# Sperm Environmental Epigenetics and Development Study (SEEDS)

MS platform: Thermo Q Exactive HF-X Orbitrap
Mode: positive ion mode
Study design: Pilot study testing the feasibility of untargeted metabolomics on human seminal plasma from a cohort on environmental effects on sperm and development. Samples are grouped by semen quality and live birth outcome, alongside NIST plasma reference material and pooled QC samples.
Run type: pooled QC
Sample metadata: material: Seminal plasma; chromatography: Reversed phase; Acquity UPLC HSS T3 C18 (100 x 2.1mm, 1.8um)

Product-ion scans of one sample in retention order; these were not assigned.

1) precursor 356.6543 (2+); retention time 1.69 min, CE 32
598.249|9
386.215|8
352.164|8
339.628|7
227.067|6
196.061|8
181.061|7
116.071|51
112.087|9
110.071|40
102.055|7
88.039|25
87.055|23
84.081|8
84.045|11
72.081|7
70.065|100
70.029|8

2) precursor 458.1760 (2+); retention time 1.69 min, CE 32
729.292|12
482.175|7
449.661|8
449.171|14
349.133|7
253.093|22
231.095|8
187.070|28
159.077|100
141.066|17
130.049|6
120.066|33
110.072|48
102.055|7
88.039|32
87.055|12
84.044|10
74.060|13

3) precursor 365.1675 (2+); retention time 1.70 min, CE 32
615.270|11
614.263|7
501.240|21
386.220|12
348.141|18
339.623|11
318.622|8
291.110|8
255.108|8
229.093|8
212.067|8
184.072|11
116.071|70
98.023|10
88.040|20
87.056|44
70.065|100
70.029|10

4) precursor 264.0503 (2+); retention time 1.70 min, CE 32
395.049|24
281.020|37
253.013|23
223.003|45
211.003|26
207.036|19
198.029|22
187.003|30
168.992|100
150.982|87
133.050|78
115.039|42
113.035|58
110.975|38
85.028|43
73.028|23
57.034|46
55.018|24

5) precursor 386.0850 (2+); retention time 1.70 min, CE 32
395.051|55
283.024|14
281.020|15
264.552|16
264.051|100
263.009|49
223.003|19
211.003|15
208.037|28
207.035|13
198.030|26
168.992|21
150.981|21
133.050|60
115.039|24
113.035|42
85.028|20
57.034|17

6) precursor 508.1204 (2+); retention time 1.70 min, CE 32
413.062|6
395.051|30
283.023|6
281.019|7
264.552|16
264.051|100
263.009|21
223.003|9
211.003|6
208.037|12
207.035|6
198.029|10
168.992|7
150.982|6
133.050|25
115.039|11
113.035|27
85.029|8

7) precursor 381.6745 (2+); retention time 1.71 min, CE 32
470.240|12
441.183|9
373.170|32
372.669|100
363.663|9
276.155|19
265.119|9
247.107|35
202.086|8
195.088|26
178.061|9
167.093|15
136.076|60
129.102|14
110.072|35
102.055|22
84.081|17
84.045|24

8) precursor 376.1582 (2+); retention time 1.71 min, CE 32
729.329|4
632.275|3
386.212|4
376.159|100
367.641|6
366.102|4
328.138|2
327.631|13
212.067|2
195.086|6
184.073|2
167.093|2
134.027|9
116.071|4
112.086|2
110.071|18
87.056|2
70.065|5

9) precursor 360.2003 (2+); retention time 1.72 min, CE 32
501.271|5
373.171|6
360.201|58
355.164|5
352.186|7
351.687|25
299.166|6
293.684|9
285.170|7
244.130|13
240.135|5
226.119|13
198.122|6
129.102|66
106.050|17
86.096|42
84.081|100
60.045|5

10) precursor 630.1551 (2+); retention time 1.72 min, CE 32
527.094|8
443.207|8
413.063|7
395.052|25
386.587|7
386.086|30
320.065|7
283.024|5
281.020|6
264.552|15
264.051|100
263.009|18
223.002|7
208.037|10
198.029|6
133.050|19
115.039|8
113.035|24

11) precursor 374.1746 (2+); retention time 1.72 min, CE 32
374.175|71
365.664|21
365.170|11
310.140|17
228.069|15
195.088|29
148.080|34
147.077|100
136.076|49
131.053|21
130.050|61
129.102|35
110.071|21
102.055|20
101.071|24
84.081|21
84.044|36
70.029|12

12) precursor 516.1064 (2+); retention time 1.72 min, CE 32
544.068|3
543.065|16
487.267|3
411.024|14
386.221|3
317.007|13
298.996|7
278.982|20
268.984|4
245.077|6
240.992|3
238.975|12
226.975|5
184.964|3
147.077|3
133.050|3
114.038|3
113.035|100

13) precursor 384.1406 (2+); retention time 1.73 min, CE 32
384.140|100
375.637|24
375.136|73
366.626|17
335.611|16
326.611|14
318.596|10
310.089|10
309.595|10
284.067|41
269.593|11
269.096|24
267.040|19
260.583|8
254.125|52
195.078|12
140.081|8
70.065|22

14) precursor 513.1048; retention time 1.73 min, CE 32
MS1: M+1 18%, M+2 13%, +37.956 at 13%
401.080|14
371.063|17
287.046|28
285.041|45
269.031|42
259.039|22
257.035|100
241.031|21
239.025|24
229.038|63
227.025|24
215.024|24
199.019|20
191.024|23
175.018|18
171.022|14
163.019|13
157.008|42

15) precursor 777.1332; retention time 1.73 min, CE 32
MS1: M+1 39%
533.064|100
515.054|51
421.036|34
403.024|18
401.020|12
331.005|22
325.014|16
309.009|27
307.004|66
288.992|38
278.998|31
276.992|15
248.993|15
234.982|19
212.988|40
210.983|12
194.977|62
176.966|53

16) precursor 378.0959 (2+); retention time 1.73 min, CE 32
312.167|10
265.042|40
256.064|21
247.031|28
231.099|27
225.036|15
207.027|12
203.103|23
134.107|14
133.106|43
133.050|39
132.102|89
115.039|17
113.035|100
110.072|60
87.100|26
86.097|63
57.034|12

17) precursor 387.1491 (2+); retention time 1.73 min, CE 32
396.055|45
395.052|49
265.059|22
264.552|100
264.060|41
263.008|61
223.003|26
211.003|20
208.539|22
208.037|26
198.029|27
168.992|37
150.981|29
133.050|88
115.039|40
113.035|63
85.028|30
57.034|30

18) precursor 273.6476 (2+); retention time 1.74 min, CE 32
431.262|39
374.241|14
275.172|17
258.145|58
257.161|27
240.134|16
226.119|42
173.056|19
157.097|15
147.113|25
145.061|25
130.086|23
129.102|100
101.071|19
84.081|38
74.024|17
72.081|56
70.029|78

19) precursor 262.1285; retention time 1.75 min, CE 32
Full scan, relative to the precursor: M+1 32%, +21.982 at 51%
262.132|100
244.082|24
226.071|4
218.138|9
216.031|5
203.056|6
187.002|4
185.057|4
147.077|2
144.102|9
136.076|5
130.051|3
103.039|4
88.039|2
85.029|54
70.065|40
60.081|10
59.073|3

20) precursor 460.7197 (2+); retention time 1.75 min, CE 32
672.891|18
414.115|100
329.028|52
300.087|24
282.079|41
216.098|22
206.067|16
168.994|17
132.102|30
129.103|41
108.375|15
107.941|15
105.066|37
99.584|16
86.096|23

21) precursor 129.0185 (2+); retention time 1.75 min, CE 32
129.018|31
112.112|100
101.108|3
86.060|2
84.081|33
84.045|62
83.069|10
83.059|3
83.049|4
82.066|4
72.081|4
68.997|5
58.065|7
57.034|4

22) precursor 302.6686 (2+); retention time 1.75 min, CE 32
491.247|22
320.154|14
284.055|9
217.168|10
215.103|36
204.049|9
187.108|100
129.103|18
123.902|7
122.764|7
113.035|10
86.096|64
72.081|19

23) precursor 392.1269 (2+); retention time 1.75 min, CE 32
597.775|19
279.545|22
265.500|14
255.531|26
222.036|29
149.024|100
147.110|13
132.103|20
129.616|13
125.098|15
110.072|25
91.660|12
86.096|15
84.081|16
80.808|13
67.560|14
60.044|17
56.470|12

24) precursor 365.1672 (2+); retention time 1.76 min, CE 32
615.266|5
581.200|5
501.234|10
386.205|5
348.141|8
243.579|100
235.067|15
221.068|76
212.065|9
184.072|6
172.559|6
116.071|39
113.035|14
98.023|6
88.040|12
87.055|23
84.045|5
70.065|55

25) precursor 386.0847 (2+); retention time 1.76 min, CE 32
395.050|54
301.033|13
281.020|16
264.552|17
264.051|100
263.009|49
223.003|21
211.004|12
208.037|26
207.035|19
198.030|22
168.992|21
150.982|17
133.050|59
115.039|26
113.035|41
85.028|20
57.034|16

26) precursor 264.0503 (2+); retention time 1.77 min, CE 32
281.019|10
241.013|5
223.005|7
211.003|5
187.003|12
168.992|18
150.981|9
133.105|17
133.049|13
132.102|100
115.040|8
113.035|11
110.976|7
87.100|8
86.096|74
85.028|8
73.029|6
57.034|7

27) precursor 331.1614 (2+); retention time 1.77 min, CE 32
390.192|20
373.174|39
372.187|26
262.141|22
240.133|33
239.151|27
226.118|37
209.092|16
173.057|16
169.059|11
145.061|19
129.102|100
127.050|16
101.071|12
88.039|51
84.081|24
84.044|9
72.081|88

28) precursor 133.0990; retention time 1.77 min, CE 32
87.100|100
86.096|23
70.073|8
69.070|4

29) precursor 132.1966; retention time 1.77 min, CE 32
87.100|4
86.096|100
69.070|10

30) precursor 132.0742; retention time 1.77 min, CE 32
86.096|100
69.070|9

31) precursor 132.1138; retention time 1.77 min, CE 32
86.096|100
69.070|10

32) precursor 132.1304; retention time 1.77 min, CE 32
87.100|3
86.096|100
69.070|9

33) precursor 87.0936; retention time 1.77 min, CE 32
70.073|100
69.070|9
59.069|5
58.060|12
58.055|4
57.058|6
56.050|3
54.006|2

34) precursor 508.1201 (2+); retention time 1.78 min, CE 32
527.091|7
478.119|39
417.108|10
395.050|28
393.110|8
391.091|14
350.064|8
333.052|11
281.022|9
264.554|17
264.051|100
263.009|19
223.003|8
198.027|15
133.049|24
115.040|12
113.035|25
85.028|8

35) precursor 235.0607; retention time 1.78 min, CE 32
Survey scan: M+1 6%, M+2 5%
235.061|100
193.013|2
175.003|1

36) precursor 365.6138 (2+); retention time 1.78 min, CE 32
501.240|8
348.140|8
348.030|7
262.030|7
246.076|9
244.080|15
243.579|100
235.067|18
221.571|10
221.068|63
212.065|9
192.025|15
172.561|7
116.071|31
113.035|14
88.039|11
87.055|20
70.065|48

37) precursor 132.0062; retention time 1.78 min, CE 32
86.097|100
69.070|10

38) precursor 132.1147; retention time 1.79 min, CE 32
87.100|3
86.097|100
69.070|9

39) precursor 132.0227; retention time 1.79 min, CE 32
86.097|100
69.070|8

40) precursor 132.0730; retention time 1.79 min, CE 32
86.097|100
69.070|9

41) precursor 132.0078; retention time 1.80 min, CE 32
86.096|100
69.070|10

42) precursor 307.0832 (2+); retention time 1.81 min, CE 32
409.088|7
355.073|29
298.574|9
275.569|8
257.078|8
243.043|13
235.021|16
231.043|35
211.023|7
179.050|15
177.033|28
162.024|7
131.048|10
130.050|100
86.097|14
84.045|87
76.039|21
70.065|8

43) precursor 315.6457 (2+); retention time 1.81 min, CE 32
516.205|5
499.190|6
498.196|36
497.216|23
469.217|6
426.210|5
383.170|13
301.061|4
249.600|6
226.598|8
199.072|3
116.071|49
115.086|4
112.087|8
102.055|8
86.097|12
84.045|16
70.065|100

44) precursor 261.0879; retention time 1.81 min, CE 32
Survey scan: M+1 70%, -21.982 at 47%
261.088|100
244.773|2
216.029|5
160.035|3
148.079|4
147.076|3
136.076|5
129.102|6
116.069|3
110.070|3
86.096|4
84.080|7
84.044|5
76.047|2
70.064|2
69.052|2

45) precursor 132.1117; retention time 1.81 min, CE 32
86.097|100
69.070|11

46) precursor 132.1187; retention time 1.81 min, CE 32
87.100|3
86.097|100
69.070|11

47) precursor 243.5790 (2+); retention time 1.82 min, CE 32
328.081|4
296.093|4
243.580|10
235.066|12
226.064|9
221.569|15
221.068|100
212.062|7
206.063|4
195.072|3
186.066|5
172.560|9
163.555|8
157.555|6
148.549|9
104.107|7
102.055|5
84.044|11

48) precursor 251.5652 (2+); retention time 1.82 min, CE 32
369.088|9
356.052|13
352.061|8
328.059|27
229.555|20
229.055|100
228.561|8
220.049|22
205.045|8
194.052|10
155.043|14
102.055|70
88.039|32
85.029|9
84.044|45
72.081|11
70.029|12
59.037|14

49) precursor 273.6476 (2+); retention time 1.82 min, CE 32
431.262|37
374.243|14
275.171|16
258.145|56
257.160|26
240.135|18
226.119|35
173.057|18
157.097|17
147.113|26
145.061|24
130.086|19
129.102|100
101.071|23
84.081|38
74.023|18
72.081|61
70.029|76

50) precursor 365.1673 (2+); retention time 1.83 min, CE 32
615.269|11
501.234|20
386.210|12
348.137|30
339.632|9
318.620|10
291.107|11
243.580|63
235.066|14
221.069|33
212.067|11
184.071|10
116.071|74
98.024|10
88.040|26
87.056|39
70.065|100
70.028|8

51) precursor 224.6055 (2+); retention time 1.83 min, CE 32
229.004|14
228.022|16
227.041|100
226.123|3
215.103|3
211.014|3
210.011|6
209.033|8
208.034|17
207.032|11
187.108|9
130.049|2
84.044|5

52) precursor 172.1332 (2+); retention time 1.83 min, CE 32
172.133|100
159.985|15
159.014|49
158.017|16
154.982|8
154.941|5
154.123|27
144.997|14
144.960|7
131.953|10
130.981|13
126.127|7
116.966|23
115.970|6
98.955|6
80.945|18
79.949|6
70.065|5

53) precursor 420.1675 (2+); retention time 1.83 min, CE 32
527.214|18
368.150|19
176.066|32
156.076|100
132.101|15
110.071|69
108.407|15
88.040|19
84.045|30
66.207|19
62.960|16

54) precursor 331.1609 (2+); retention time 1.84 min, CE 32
390.197|18
373.172|40
372.188|21
262.139|18
240.133|31
239.150|24
226.119|32
209.092|14
173.056|16
145.060|19
134.045|10
129.102|100
127.050|14
101.071|10
88.039|43
85.040|10
84.081|23
72.081|83

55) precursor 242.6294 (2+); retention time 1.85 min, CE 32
267.108|39
266.124|19
249.098|41
248.114|24
221.107|15
221.069|22
220.120|16
198.087|13
183.912|17
176.082|7
173.129|100
166.071|9
156.077|54
128.107|13
110.072|47
104.107|27
86.096|49
60.045|37

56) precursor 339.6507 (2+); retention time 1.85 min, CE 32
507.245|23
378.196|25
316.649|30
254.124|18
245.119|47
243.579|22
236.113|27
227.103|13
221.069|16
216.135|20
129.102|100
128.034|65
106.049|21
102.054|15
100.039|13
84.081|24
84.044|28
82.029|44

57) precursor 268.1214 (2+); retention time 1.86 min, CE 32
286.106|7
253.881|9
250.102|10
222.102|6
215.104|13
199.071|9
189.520|9
187.108|35
180.515|7
152.071|7
136.084|7
136.062|100
130.983|8
127.086|7
106.050|11
88.039|7
84.045|18
60.045|9

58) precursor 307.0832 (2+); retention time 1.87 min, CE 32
409.087|5
355.073|24
275.570|6
257.077|9
243.043|12
235.020|15
231.043|32
211.022|6
209.006|5
199.072|6
179.049|14
177.033|26
162.023|7
131.046|9
130.050|100
84.044|73
76.039|16
70.065|7

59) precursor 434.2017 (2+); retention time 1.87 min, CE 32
434.202|100
425.692|15
425.197|18
383.680|11
374.671|12
360.677|14
355.162|10
257.123|12
249.099|7
240.135|14
239.114|13
222.125|8
221.102|8
129.102|61
120.066|6
110.072|60
84.081|25
84.045|11

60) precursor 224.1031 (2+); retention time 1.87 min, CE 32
249.099|7
228.022|8
227.041|8
226.044|100
221.104|12
215.590|2
210.012|4
208.033|11
207.033|2
176.082|5
136.076|8
110.071|7
84.045|2

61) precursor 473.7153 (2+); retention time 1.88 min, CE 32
704.334|15
703.336|58
532.274|17
456.698|16
456.202|20
445.242|45
370.207|14
261.154|18
244.093|52
227.066|33
226.082|17
186.124|22
133.061|100
129.102|72
88.039|54
84.081|14
84.044|14
70.065|22

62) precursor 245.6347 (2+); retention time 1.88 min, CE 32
389.212|6
274.189|14
229.118|15
227.938|6
201.124|17
186.991|10
186.077|10
183.112|9
175.119|10
126.055|7
116.071|8
113.035|100
112.087|13
104.107|20
86.097|73
84.045|10
74.060|13
70.065|10

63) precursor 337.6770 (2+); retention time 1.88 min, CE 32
431.259|24
355.160|53
320.649|14
275.172|24
258.145|100
257.160|29
240.134|23
227.067|14
181.061|18
147.113|64
132.102|14
130.086|38
129.102|76
102.055|27
101.071|23
84.081|40
84.044|93
72.081|73

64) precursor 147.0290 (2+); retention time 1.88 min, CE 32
136.953|9
130.085|31
130.050|27
119.049|100
118.943|15
111.909|4
103.054|7
102.055|8
91.055|16
90.948|20
88.933|5
88.037|5
84.081|41
84.044|25
74.953|9
56.942|4
53.419|4

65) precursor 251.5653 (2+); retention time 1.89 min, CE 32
470.824|7
387.160|7
205.016|14
156.178|6
155.043|100
130.982|14
86.097|7
70.065|17
54.066|6

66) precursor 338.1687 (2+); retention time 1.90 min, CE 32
431.265|18
355.160|66
320.649|16
275.171|30
258.145|100
257.162|29
240.135|18
227.066|15
226.013|14
181.061|21
147.113|69
130.087|42
129.102|85
102.055|27
101.071|25
84.081|41
84.045|98
72.081|78

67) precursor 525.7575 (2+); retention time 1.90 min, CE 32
568.337|8
525.759|100
517.241|7
490.246|4
482.159|6
481.241|5
431.276|12
355.128|6
284.672|5
227.065|4
221.104|4
176.067|4
129.102|6
129.066|4
110.071|20
101.071|13
84.081|4
84.045|9

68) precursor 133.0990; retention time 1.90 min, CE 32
87.100|100
86.097|24

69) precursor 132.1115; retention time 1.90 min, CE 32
86.096|100

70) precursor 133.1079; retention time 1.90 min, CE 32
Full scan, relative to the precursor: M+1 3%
133.105|4
87.100|100
86.096|24

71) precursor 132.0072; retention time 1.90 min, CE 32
86.096|100

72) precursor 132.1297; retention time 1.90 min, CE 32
86.096|100

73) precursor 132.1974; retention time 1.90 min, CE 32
87.100|3
86.096|100

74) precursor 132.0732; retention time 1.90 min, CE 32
86.096|100
